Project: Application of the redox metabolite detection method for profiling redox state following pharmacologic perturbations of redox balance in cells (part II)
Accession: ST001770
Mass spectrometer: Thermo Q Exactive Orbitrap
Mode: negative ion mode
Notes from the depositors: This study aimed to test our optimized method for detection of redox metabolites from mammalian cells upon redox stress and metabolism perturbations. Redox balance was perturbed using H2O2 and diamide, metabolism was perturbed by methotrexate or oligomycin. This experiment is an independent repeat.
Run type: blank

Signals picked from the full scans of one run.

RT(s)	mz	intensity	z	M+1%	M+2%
8	91.022	5.2e5	-	-	-
8	184.938	3.4e4	-	-	-
9	81.046	7.0e5	-	-	-
12	122.033	3.1e4	-	-	-
14	194.906	5.2e5	-	-	-
14	272.883	5.1e4	-	-	-
14	154.947	3.9e4	-	-	-
15	100.986	3.5e5	-	-	-
17	80.965	1.9e5	-	-	-
17	105.989	3.4e4	-	-	-
18	192.912	3.1e4	-	-	-
20	207.103	3.2e4	-	-	-
21	166.054	1.5e6	-	-	-
21	81.046	7.0e5	-	-	-
21	128.035	4.5e5	-	-	-
21	284.868	5.5e4	-	-	-
23	268.924	3.7e4	-	-	-
27	81.046	6.5e5	-	-	-
29	91.022	4.9e5	-	-	-
29	167.005	3.1e4	-	-	-
32	209.091	3.1e4	-	-	-
33	128.035	4.1e5	-	-	-
33	105.936	5.3e4	-	-	-
35	123.902	5.1e4	-	-	-
35	170.082	4.4e4	-	-	-
36	156.067	3.1e4	-	-	-
39	417.976	5.6e4	-	-	-
39	76.970	1.5e5	-	-	-
39	334.897	1.4e5	-	-	-
39	187.061	3.4e4	-	-	-
39	298.914	3.4e4	-	-	-
41	122.968	3.8e5	-	-	-
42	166.054	1.6e6	-	-	-
42	81.046	6.7e5	-	-	-
45	116.929	1.1e6	-	-	-
45	109.041	3.1e4	-	-	-
48	91.022	5.1e5	1	5	-
48	273.917	4.8e4	-	-	-
50	135.945	2.9e5	-	-	-
50	251.032	4.0e4	-	-	-
